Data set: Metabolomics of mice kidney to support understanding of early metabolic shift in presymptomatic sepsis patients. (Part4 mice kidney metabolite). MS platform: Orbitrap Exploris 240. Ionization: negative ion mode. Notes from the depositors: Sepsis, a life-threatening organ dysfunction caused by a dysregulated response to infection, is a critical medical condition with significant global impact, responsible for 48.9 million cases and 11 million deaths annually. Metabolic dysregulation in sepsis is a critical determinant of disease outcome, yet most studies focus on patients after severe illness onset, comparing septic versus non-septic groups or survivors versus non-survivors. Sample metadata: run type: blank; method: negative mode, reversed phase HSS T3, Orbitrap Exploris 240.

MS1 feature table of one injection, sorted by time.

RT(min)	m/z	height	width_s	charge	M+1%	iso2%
1.39	349.868	8.5e4	5	1	17	20
1.39	138.907	8.4e4	4	-	-	-
1.39	92.920	7.9e4	3	-	-	-
1.39	232.932	7.7e4	4	-	-	-
1.39	98.907	7.6e4	5	-	-	-
1.39	315.085	7.6e4	3	-	-	-
1.39	188.941	6.7e4	8	1	18	-
1.39	339.838	6.7e4	4	-	-	-
1.39	182.897	6.5e4	8	-	-	-
1.39	228.960	5.8e4	4	-	-	-
1.39	153.900	4.7e4	5	-	-	-
1.39	246.955	4.6e4	3	-	-	-
1.39	138.860	4.2e4	4	-	-	-
1.39	152.979	4.0e4	5	-	-	-
1.39	193.877	3.9e4	5	-	-	-
1.39	297.042	3.9e4	3	-	-	-
1.39	229.937	3.8e4	4	-	-	-
1.39	258.916	3.8e4	5	-	-	-
1.39	461.015	3.5e4	3	-	-	-
1.39	308.864	3.5e4	5	-	-	-
1.39	142.947	3.0e4	7	-	-	-
1.39	341.836	2.9e4	3	-	-	-
1.39	130.875	2.8e4	4	-	-	-
1.40	256.955	1.3e5	7	-	-	-
1.40	172.868	1.1e5	5	-	-	-
1.40	187.861	9.2e4	5	-	-	-
1.40	210.884	8.3e4	4	-	-	-
1.40	183.848	8.2e4	5	-	-	-
1.40	159.869	6.9e4	6	-	-	-
1.40	212.882	5.8e4	5	-	-	-
1.40	189.858	5.6e4	5	-	-	-
1.40	238.858	5.5e4	4	-	-	-
1.40	210.950	5.4e4	7	-	-	-
1.40	326.830	5.2e4	8	-	-	-
1.40	248.887	5.1e4	4	-	-	-
1.40	197.890	5.0e4	5	-	-	-
1.40	360.082	4.4e4	3	-	-	-
1.40	240.855	4.3e4	4	-	-	-
1.40	149.887	4.1e4	4	-	-	-
1.40	209.927	3.7e4	7	-	-	-
